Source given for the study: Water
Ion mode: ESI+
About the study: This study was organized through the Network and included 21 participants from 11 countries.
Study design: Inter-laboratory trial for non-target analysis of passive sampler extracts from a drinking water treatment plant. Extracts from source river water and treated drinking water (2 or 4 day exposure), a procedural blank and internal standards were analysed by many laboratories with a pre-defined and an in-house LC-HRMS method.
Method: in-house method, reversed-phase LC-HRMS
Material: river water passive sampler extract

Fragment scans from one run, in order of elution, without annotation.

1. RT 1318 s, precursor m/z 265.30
131.0840:100 119.0838:97 143.0836:78 105.0679:72 157.0991:69 145.0991:61 133.0960:53 159.1150:49 107.0849:48 129.0666:48 155.0802:44 129.0698:44 183.1174:43 183.1136:43 169.0970:43 155.0837:41 142.0745:39 171.1167:39

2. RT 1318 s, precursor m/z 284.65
137.0937:100 131.0824:91 119.0838:90 105.0679:81 107.0835:79 105.0708:78 145.0974:71 159.1132:65 133.0977:65 143.0836:59 157.0991:59 240.2328:58 81.0698:55 121.0976:54 169.0988:49 171.1111:49 123.0785:49 145.1025:49

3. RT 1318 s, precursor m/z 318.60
119.0807:100 145.0991:96 135.0777:85 91.0537:77 157.0955:77 313.1802:77 157.1008:76 133.0977:71 105.0679:69 147.0759:69 313.1753:68 131.0856:68 169.0970:67 173.0910:66 121.0976:66 171.1130:64 213.1242:64 107.0835:64

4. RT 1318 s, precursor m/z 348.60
119.0823:100 107.0820:93 145.0991:91 157.0973:90 157.1008:77 159.1132:77 133.0993:66 121.0992:65 135.0761:65 209.1281:64 171.1148:64 135.0793:64 109.1006:63 131.0808:62 123.0785:62 105.0708:61 105.0679:60 169.1007:59

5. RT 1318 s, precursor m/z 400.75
224.0557:100 267.0608:81 133.1009:78 107.0849:76 119.0853:69 145.0991:66 121.0992:65 135.0793:65 109.0991:61 159.1150:58 119.0823:56 133.0960:55 149.0936:54 385.1936:54 147.1151:51 105.0693:50 105.0664:50 157.0991:50

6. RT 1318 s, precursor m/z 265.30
131.0840:100 143.0836:82 105.0679:79 105.0693:79 119.0822:76 145.0974:73 157.0990:71 133.0976:63 169.0970:61 159.1132:59 145.1008:56 183.1155:51 129.0666:50 107.0835:45 171.1148:43 155.0872:42 169.1007:42 155.0837:40

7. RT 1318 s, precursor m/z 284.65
137.0954:100 119.0838:98 131.0840:91 145.0991:90 105.0679:78 107.0849:73 81.0686:72 133.0993:69 121.0992:68 159.1150:67 240.2371:64 157.1008:63 185.1291:62 143.0819:60 55.0533:59 240.2284:59 240.2327:58 147.1168:56

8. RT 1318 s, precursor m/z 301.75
174.1232:100 157.0990:96 174.1269:79 119.0838:79 268.0528:78 145.0991:70 169.0988:68 299.1618:65 121.0976:62 105.0664:61 159.1167:61 135.0761:58 105.0693:58 143.0819:58 107.0835:58 93.0661:57 197.1300:57 149.0935:54

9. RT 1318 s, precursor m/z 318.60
145.0991:100 105.0664:97 313.1802:93 119.0838:92 195.1168:86 91.0523:85 315.1909:84 157.0973:83 107.0820:82 133.0993:77 169.1007:76 159.0813:71 119.0807:70 173.0928:70 131.0824:69 121.0636:68 315.1535:67 143.0819:66

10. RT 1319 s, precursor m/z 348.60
133.0993:100 145.0991:89 107.0835:85 119.0838:81 105.0679:80 343.1934:73 345.2146:72 329.1705:69 145.0957:67 143.0819:66 135.0793:65 147.1134:64 157.0973:60 121.0992:58 175.1064:57 131.0808:57 161.0921:56 95.0854:56

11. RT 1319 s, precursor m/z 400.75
133.0976:100 119.0838:80 175.1120:77 145.0991:75 385.1935:75 159.1132:73 385.2211:72 171.1130:69 157.0990:68 121.0992:65 109.1021:64 135.0777:63 145.0957:63 381.2059:63 107.0835:63 387.2214:63 383.2232:58 187.1095:56

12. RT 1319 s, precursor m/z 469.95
207.0906:100 443.2314:52 453.2180:48 457.2227:47 459.2483:45 443.2107:43 443.2018:43 442.2979:43 437.2253:43 443.2196:43 455.2256:41 449.2427:41 459.2001:41 455.2466:40 445.2227:40 442.2861:39 445.2079:39 451.2177:39

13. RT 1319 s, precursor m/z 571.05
302.1950:100 527.2541:53 529.2385:51 83.0474:50 513.2291:42 547.2691:40 515.2252:39 515.2411:39 517.2507:39 302.2048:38 533.2703:38 557.2325:37 513.2164:36 545.2708:36 529.2772:36 553.2463:36 567.1854:36 539.2327:35

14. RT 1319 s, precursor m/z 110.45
58.0642:100 55.9338:88 81.9368:81 72.9357:54 57.9327:48 77.0371:32 59.0719:30 91.0537:30 62.9278:27 59.9285:18 65.0378:17 51.0216:16 56.9400:16 79.0525:14 71.9285:13 79.0550:12 105.0679:11 67.0526:10

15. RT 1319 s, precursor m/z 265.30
119.0838:100 157.0990:89 145.0991:87 131.0824:86 143.0836:84 105.0693:82 159.1150:69 169.0970:69 129.0666:68 157.0955:64 171.1148:60 117.0671:58 107.0820:55 133.0976:55 155.0820:49 121.0976:46 173.0947:45 171.1185:44

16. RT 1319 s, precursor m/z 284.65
119.0822:100 105.0679:99 145.0991:81 137.0937:81 131.0840:78 107.0835:69 157.1008:69 171.1148:68 157.0973:66 240.2306:64 135.0777:64 143.0853:61 121.1007:60 169.0988:59 107.0864:59 133.0993:58 131.0872:58 143.0819:57

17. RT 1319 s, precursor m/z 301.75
174.1232:100 119.0822:70 299.1594:65 157.0973:59 131.0840:57 145.0991:56 299.1642:56 105.0693:55 268.0505:53 159.1150:52 195.1148:50 183.1117:49 157.1008:48 129.0681:46 143.0836:45 107.0820:45 197.1300:43 133.0976:43

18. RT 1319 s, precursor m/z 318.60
119.0838:100 145.0991:97 145.0957:89 135.0777:78 171.1148:75 119.0807:74 107.0835:74 315.1909:74 157.1008:72 147.1151:71 133.1009:68 171.1185:68 173.0928:68 143.0819:66 131.0824:65 313.1752:65 173.0965:63 211.1081:61

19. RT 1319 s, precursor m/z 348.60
119.0838:100 107.0835:90 171.1148:83 159.1150:78 131.0824:74 157.0990:73 133.0976:71 145.1008:69 143.0819:68 329.1705:65 145.0957:64 147.0776:62 109.0625:60 135.0793:60 159.1114:60 197.1300:59 185.0928:59 121.0976:58

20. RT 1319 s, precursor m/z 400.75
159.1150:100 121.0992:95 119.0822:93 133.0993:84 123.0770:83 107.0835:81 135.0777:74 107.0864:72 119.0853:72 157.0973:71 171.1148:71 109.0625:68 131.0840:66 381.2004:66 387.2324:64 173.0928:61 393.2032:60 123.0801:60

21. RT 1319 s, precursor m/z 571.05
302.1975:100 302.1902:80 302.2024:74 83.0486:59 515.2284:43 297.1328:40 525.2444:32 525.2155:32 539.2164:31 515.2411:31 529.2579:31 537.2101:30 527.2122:30 543.2435:29 513.2418:29 515.2538:29 513.2291:29 525.2573:28

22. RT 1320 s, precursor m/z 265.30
143.0836:100 105.0679:92 157.0990:91 119.0822:82 131.0840:79 159.1150:71 171.1130:68 145.0991:65 169.0970:64 107.0835:62 128.0589:60 155.0820:60 129.0682:58 171.1166:57 256.2608:55 81.0673:54 121.0976:52 121.0636:52

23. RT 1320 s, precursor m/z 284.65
131.0824:100 105.0693:77 145.0991:72 157.0990:70 119.0838:69 137.0954:68 107.0849:67 145.0957:57 137.0921:56 143.0836:54 147.0776:51 159.1167:49 197.1300:48 107.0805:47 133.0977:47 173.1279:44 171.1148:43 183.1117:43

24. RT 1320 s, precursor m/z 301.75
174.1269:100 145.0974:86 299.1594:83 105.0679:82 159.1150:77 119.0838:72 157.0973:70 171.1166:64 81.0686:63 143.0819:59 183.1117:58 297.1861:58 299.1667:56 107.0835:55 133.0993:54 159.0796:53 131.0824:53 195.1168:50

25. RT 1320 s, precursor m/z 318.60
157.0973:100 107.0835:98 161.0921:83 119.0822:77 313.1752:76 105.0693:76 169.0988:75 315.1934:74 159.0778:74 145.1008:73 133.0993:73 159.1150:71 187.1095:69 313.1802:66 171.1148:65 131.0824:62 155.0820:61 93.0688:60

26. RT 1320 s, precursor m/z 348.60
119.0822:100 133.1009:99 145.0991:88 157.0973:87 187.1114:79 171.1148:78 159.1132:75 107.0849:75 135.0777:75 157.1008:73 105.0693:72 345.2015:71 161.0939:71 223.1089:71 175.1101:70 121.0621:70 169.1007:68 143.0836:65

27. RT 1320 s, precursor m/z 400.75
207.0886:100 133.0993:89 119.0838:88 121.0992:80 373.1925:74 145.0991:69 381.2059:68 385.1935:66 107.0820:65 159.1150:65 105.0679:64 381.2114:64 157.0973:63 107.0849:62 173.0947:62 159.1185:61 389.1909:61 171.1130:59

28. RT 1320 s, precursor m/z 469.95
207.0886:100 443.2225:17 208.0919:15 208.0959:15 235.0991:14 443.2285:14 235.0948:13 209.1260:11 443.2343:11 121.0992:11 443.1989:10 209.1301:10 235.0905:9 444.2221:9 445.2228:9 107.0835:8 443.1900:8 457.2498:8

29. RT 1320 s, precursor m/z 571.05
302.1926:100 83.0486:53 515.2443:27 515.2507:26 529.2611:25 531.2460:25 513.2450:24 513.2260:24 525.2188:23 515.2252:23 297.1377:21 535.2271:21 555.2657:21 284.1826:20 531.2169:20 535.1946:20 527.2831:20 519.2738:20

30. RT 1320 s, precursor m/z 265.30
105.0679:100 143.0836:99 119.0838:99 133.0993:97 145.0991:90 157.0990:87 159.1167:87 131.0824:86 129.0682:83 157.1026:73 256.2585:72 169.1007:71 183.1155:70 107.0849:70 106.0863:69 88.0737:66 256.2653:66 145.1025:64

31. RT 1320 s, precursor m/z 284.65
107.0849:100 119.0838:85 105.0664:79 131.0824:78 171.1148:74 157.1026:71 145.0957:70 157.0990:69 145.1008:67 149.0953:64 143.0819:64 159.0778:63 147.1168:62 203.0657:60 147.0776:59 159.1150:58 195.1148:56 121.0992:55

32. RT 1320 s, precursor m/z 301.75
174.1250:100 174.1213:83 145.0991:79 119.0807:76 171.1148:67 93.0674:67 105.0679:65 119.0838:63 133.0993:60 81.0698:60 159.0778:60 143.0819:59 183.1155:56 157.0990:56 195.1168:56 211.1489:55 107.0849:54 299.1983:54

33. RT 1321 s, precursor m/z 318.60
107.0835:100 157.0955:95 105.0664:93 119.0838:91 157.0990:83 311.1636:81 315.1934:79 173.0947:77 133.0993:76 183.1136:76 315.1884:75 145.1008:72 143.0836:71 311.1710:70 131.0840:69 313.1852:69 159.1132:67 227.1385:66

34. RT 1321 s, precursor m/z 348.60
119.0838:100 133.0993:81 107.0835:80 107.0864:72 157.0990:66 159.1132:65 133.0960:61 171.1148:60 145.0974:55 105.0693:55 121.0976:54 109.0625:52 183.1136:51 131.0824:50 329.1705:50 123.0770:49 159.1185:46 109.1006:45

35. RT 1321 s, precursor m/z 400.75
207.0886:100 207.0926:95 107.0835:55 123.0785:53 207.0967:49 105.0679:48 381.2032:47 119.0822:46 157.0973:45 119.0853:45 145.0991:45 133.1009:44 133.0977:44 171.1148:41 161.0921:41 109.0991:41 159.1167:39 135.0793:39

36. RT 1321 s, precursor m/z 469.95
207.0906:100 443.2137:17 443.2196:17 208.0959:12 208.0919:11 235.0991:11 443.2048:11 443.2255:11 235.0948:10 209.1301:9 209.1219:7 444.2251:6 435.1758:5 437.2195:5 235.0883:5 206.0837:5 453.2538:4 437.2341:4

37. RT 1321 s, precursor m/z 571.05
302.1975:100 83.0474:57 83.0448:35 513.2418:35 531.2493:32 515.2156:32 515.2443:31 517.2284:30 515.2794:30 517.2188:29 541.2428:29 525.2413:29 535.2628:29 531.2331:28 297.1329:28 284.1873:28 513.2228:28 543.2533:27

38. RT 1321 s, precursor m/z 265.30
105.0679:100 143.0836:98 131.0856:92 157.1008:91 119.0838:89 119.0807:83 145.0991:81 145.1025:79 131.0824:78 129.0697:77 171.1129:74 107.0834:74 256.2630:74 155.0872:73 169.0988:72 155.0820:72 131.0792:71 133.0976:70

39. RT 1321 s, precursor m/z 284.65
119.0822:100 105.0679:95 105.0707:76 145.1008:76 157.0990:70 145.0974:66 169.0988:64 143.0819:63 133.0993:63 121.0992:59 145.1042:59 55.0533:56 81.0673:56 137.0921:55 121.0621:55 171.1148:55 159.1132:54 109.1006:54

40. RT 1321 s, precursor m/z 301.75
157.0990:100 119.0838:90 145.0974:88 174.1250:76 195.1148:69 157.0955:68 105.0693:67 105.0664:67 107.0849:64 159.1150:64 297.1812:63 131.0824:62 133.1009:62 121.1007:54 297.1885:52 183.1117:50 169.0970:50 299.1618:50

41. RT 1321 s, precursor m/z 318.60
157.0973:100 119.0838:98 159.1150:89 145.0974:83 145.1008:82 157.1008:71 315.1634:68 133.1025:65 315.1983:64 315.1859:64 161.0956:63 209.1301:62 107.0834:62 133.0976:61 313.1727:61 131.0824:60 195.1128:58 313.1827:58

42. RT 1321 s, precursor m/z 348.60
133.0993:100 119.0822:100 131.0824:94 121.0992:90 105.0679:88 107.0834:84 159.1150:82 157.0973:77 329.1680:76 173.0965:71 329.1782:70 145.1008:70 161.0938:69 95.0827:69 331.1833:68 195.1128:67 171.1148:65 187.1133:64

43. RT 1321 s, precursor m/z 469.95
207.0886:100 443.2195:16 208.0919:15 443.2136:14 235.0969:11 208.0979:10 209.1280:9 209.1239:6 443.1989:6 444.2161:5 444.2220:4 180.0772:3 180.0810:3 444.2309:3 443.2373:3 206.0817:3 444.2072:3 441.2327:3

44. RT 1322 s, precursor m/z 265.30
105.0679:100 119.0838:94 157.0973:94 143.0819:74 131.0824:71 143.0853:70 256.2585:68 133.0993:66 171.1148:66 129.0681:66 155.0837:63 169.0988:60 107.0834:59 145.0974:54 185.1291:54 159.1132:53 145.1025:49 159.1167:48

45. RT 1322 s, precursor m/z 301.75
145.0974:100 157.0973:84 119.0822:84 143.0836:84 297.1788:74 119.0853:72 107.0834:68 174.1250:67 169.0988:66 297.1837:64 133.1009:64 195.1128:63 105.0664:62 173.0928:60 169.1025:59 143.0870:59 183.1155:57 133.0976:57

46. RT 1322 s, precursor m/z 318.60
315.1909:100 119.0838:84 145.0957:82 133.0976:81 315.1958:79 107.0820:78 157.0973:76 155.0837:75 169.1006:65 143.0836:63 313.1752:62 157.1008:62 121.0976:60 311.1611:59 105.0650:58 131.0808:58 171.1129:58 239.1395:58

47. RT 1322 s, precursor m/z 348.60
119.0838:100 159.1150:89 107.0820:89 145.0974:86 107.0849:84 105.0693:84 157.1008:81 157.0973:80 119.0807:78 105.0664:78 133.0993:75 135.0793:73 121.0621:71 109.0991:70 159.1114:68 187.1095:67 131.0840:66 121.0976:65

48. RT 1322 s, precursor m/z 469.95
207.0906:100 443.2166:14 235.0969:13 208.0939:13 443.2225:13 209.1260:9 235.0926:8 443.2018:5 180.0791:4 443.2402:4 444.2191:4 444.2132:3 444.2280:3 441.2356:3 206.0837:3 206.0797:3 445.2287:3 445.2109:2

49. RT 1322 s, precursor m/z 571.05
302.1975:100 302.1926:93 513.2450:76 519.2610:70 541.2362:68 530.2143:68 302.1877:67 515.2507:66 555.2227:66 559.2061:66 513.2195:65 543.2500:65 515.2283:65 515.2443:64 561.2064:64 515.2188:64 511.2178:61 527.2315:60

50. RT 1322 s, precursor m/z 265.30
105.0678:100 119.0837:98 145.0974:98 143.0836:97 129.0681:92 131.0840:88 157.0972:87 171.1147:80 107.0834:77 133.1009:70 169.1006:69 159.1132:64 159.1167:62 155.0819:59 173.0928:58 69.0678:56 141.0672:56 185.1271:54

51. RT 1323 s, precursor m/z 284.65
145.0991:100 105.0693:80 131.0840:70 157.0990:67 119.0837:64 105.0650:60 107.0849:58 135.0777:55 133.0992:54 109.0991:48 121.0976:47 171.1129:47 121.0621:47 169.0970:46 143.0836:45 81.0673:44 159.1149:42 183.1155:42

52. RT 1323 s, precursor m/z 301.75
145.0991:100 119.0837:89 297.1860:87 135.0793:82 157.0990:78 119.0868:77 131.0807:75 105.0678:75 95.0840:69 169.0988:68 183.1155:63 195.1187:63 297.1787:61 143.0836:60 157.0955:60 107.0834:58 171.1129:58 187.1113:58

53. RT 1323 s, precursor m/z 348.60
119.0822:100 145.0974:83 107.0834:78 157.0990:77 121.0991:76 105.0693:76 171.1147:75 133.0976:74 119.0853:72 339.1920:72 131.0824:71 135.0777:71 159.1167:70 159.1132:70 171.1111:69 105.0664:68 93.0674:65 161.0956:64

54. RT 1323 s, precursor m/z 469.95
207.0885:100 443.2135:14 443.2224:12 235.0947:11 208.0938:11 209.1280:8 235.1012:7 444.2190:5 209.1239:5 180.0790:4 444.2249:4 444.2131:4 444.2072:4 209.1199:3 206.0816:3 445.2256:2 443.1899:2 235.1076:2

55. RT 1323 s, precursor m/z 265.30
105.0678:100 157.0972:98 131.0840:88 143.0819:85 119.0853:77 145.0991:76 171.1166:74 119.0807:73 129.0681:71 159.1132:71 133.1009:64 107.0834:60 183.1136:58 169.1006:56 171.1129:56 155.0837:56 169.0951:55 159.1167:52

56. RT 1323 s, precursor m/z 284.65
119.0822:100 105.0664:95 107.0849:92 145.0991:92 143.0853:90 105.0693:88 157.0990:85 143.0819:79 121.0991:76 133.0976:74 171.1166:74 131.0824:73 159.1149:70 79.0525:68 171.1129:67 131.0856:65 187.1094:63 147.0776:60

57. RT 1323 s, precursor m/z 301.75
145.0991:100 157.0990:91 119.0822:90 183.1155:86 169.0988:82 133.1009:73 159.1132:71 171.1129:65 195.1167:64 131.0824:63 107.0805:61 185.0946:60 105.0678:59 147.1151:56 133.0976:56 143.0819:55 171.1184:55 299.1666:54

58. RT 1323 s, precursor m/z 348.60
119.0837:100 107.0834:92 145.0991:91 161.0920:89 121.0991:86 157.1008:85 183.1155:85 133.0992:83 173.0928:81 157.0972:80 159.1132:80 209.1341:76 131.0807:75 135.0793:72 105.0693:72 197.1280:70 133.0960:68 189.0868:66

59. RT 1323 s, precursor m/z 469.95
207.0906:100 443.2165:18 208.0918:13 208.0959:13 235.0969:10 235.0926:10 209.1259:8 209.1300:7 443.2017:6 444.2190:5 445.2197:4 180.0772:4 206.0796:4 180.0809:3 437.2281:3 457.2226:3 443.1928:3 445.2286:3

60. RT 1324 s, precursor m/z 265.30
105.0679:100 119.0823:98 157.0991:92 145.0975:77 143.0820:75 131.0824:68 171.1130:67 107.0835:66 133.0977:64 143.0853:64 155.0820:56 69.0678:53 185.1310:53 181.1017:52 81.0686:52 93.0675:52 129.0682:49 159.1133:49

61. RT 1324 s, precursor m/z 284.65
119.0838:100 145.0975:94 105.0693:93 133.0993:86 143.0836:78 145.1008:77 157.1026:72 171.1167:70 107.0849:64 121.0977:60 157.0973:60 131.0824:60 147.0777:59 169.0989:59 91.0524:59 159.1150:58 161.0921:57 95.0841:55

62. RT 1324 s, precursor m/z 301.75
119.0838:100 145.0992:79 161.0939:78 157.0991:77 145.1025:66 299.1643:65 171.1167:64 105.0665:64 107.0835:63 143.0820:62 157.1026:62 195.1129:60 133.1009:59 55.0533:58 133.0977:57 159.1150:57 297.1862:56 143.0870:56

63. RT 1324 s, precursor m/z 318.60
157.0991:100 131.0840:93 171.1149:90 119.0823:85 145.0992:81 107.0820:80 315.1860:78 133.0977:77 209.1322:75 313.1753:75 105.0679:70 107.0849:69 169.0989:68 313.1828:66 315.1635:66 159.1150:64 145.0958:62 143.0836:62

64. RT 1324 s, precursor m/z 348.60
119.0838:100 107.0835:89 145.0992:82 159.1150:77 133.0993:76 105.0693:74 121.0992:74 161.0939:73 175.1102:72 171.1149:71 157.0973:70 183.1156:66 145.0958:62 169.1007:62 109.0640:62 211.1082:61 187.1076:60 223.1488:58

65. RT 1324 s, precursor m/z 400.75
207.0887:100 121.0992:44 133.1009:41 373.1981:39 157.1008:37 135.0794:37 145.0992:37 107.0820:37 119.0807:37 119.0853:37 159.1115:36 385.2047:34 171.1149:34 395.1879:34 399.2142:33 385.1937:33 133.0977:33 175.1083:32

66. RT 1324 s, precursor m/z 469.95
207.0907:100 443.2138:19 443.2256:12 208.0899:12 235.0992:9 209.1281:9 235.0927:9 444.2252:5 444.2193:4 439.2151:4 180.0791:4 443.1902:4 459.2213:4 441.2151:4 444.2015:4 465.2186:4 444.2133:4 199.1101:4

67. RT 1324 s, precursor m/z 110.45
58.0642:100 55.9328:90 81.9368:86 57.9337:62 72.9357:54 77.0371:36 59.0720:28 62.9278:27 59.9285:21 91.0510:21 91.0537:20 71.9273:18 65.0367:18 79.0525:16 51.0216:15 56.9400:15 55.0522:13 56.9432:12

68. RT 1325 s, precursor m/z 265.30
119.0823:100 119.0853:87 105.0693:85 157.0991:85 143.0836:81 157.0956:75 105.0665:71 131.0824:70 145.0992:70 169.0989:65 133.0993:64 145.1025:64 95.0841:59 131.0856:58 171.1167:58 159.1133:57 159.1168:57 107.0835:57

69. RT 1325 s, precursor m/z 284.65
145.0992:100 105.0693:93 119.0823:92 157.0973:84 183.1156:73 91.0524:70 133.0993:70 107.0835:68 157.1008:65 159.1133:63 131.0808:63 143.0820:61 105.0650:61 81.0673:60 171.1130:58 197.1321:57 147.1117:56 173.0929:55

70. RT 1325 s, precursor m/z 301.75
119.0838:100 107.0835:76 105.0650:75 157.0973:74 133.0993:72 157.1008:71 131.0824:68 171.1112:67 171.1149:62 105.0708:61 155.0838:60 145.0975:60 169.0989:60 143.0820:60 173.0929:60 145.1008:59 81.0686:58 195.1109:56

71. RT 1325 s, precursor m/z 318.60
119.0807:100 157.0991:90 107.0835:82 131.0840:79 315.1860:78 121.0992:77 133.0977:74 313.1753:71 315.1960:70 145.0992:70 313.1902:67 313.1853:67 143.0803:65 121.0652:64 173.0910:64 169.0989:64 209.1281:64 313.1654:63

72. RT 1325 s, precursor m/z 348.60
145.0992:100 107.0835:89 119.0823:87 161.0921:83 105.0693:82 159.1168:82 123.0770:76 173.0947:76 157.0973:75 187.1095:71 175.1102:70 133.0993:69 143.0820:69 135.0794:65 131.0824:65 209.1281:65 121.0992:65 159.0778:62

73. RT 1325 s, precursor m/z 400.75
207.0907:100 397.2027:65 107.0835:64 121.0992:63 135.0777:62 159.1150:62 119.0823:61 133.0961:58 157.0973:57 383.2151:57 161.0921:56 373.1954:55 133.0993:55 397.1971:54 109.0992:53 119.0853:52 173.0966:52 145.1008:52

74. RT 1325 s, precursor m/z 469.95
207.0887:100 443.2227:15 235.0970:13 443.2138:13 208.0899:12 208.0940:11 443.2079:10 209.1281:9 209.1220:9 443.1960:8 443.2345:8 441.1945:6 455.2378:6 447.2069:6 444.2104:6 445.1814:6 439.2121:6 453.2360:5
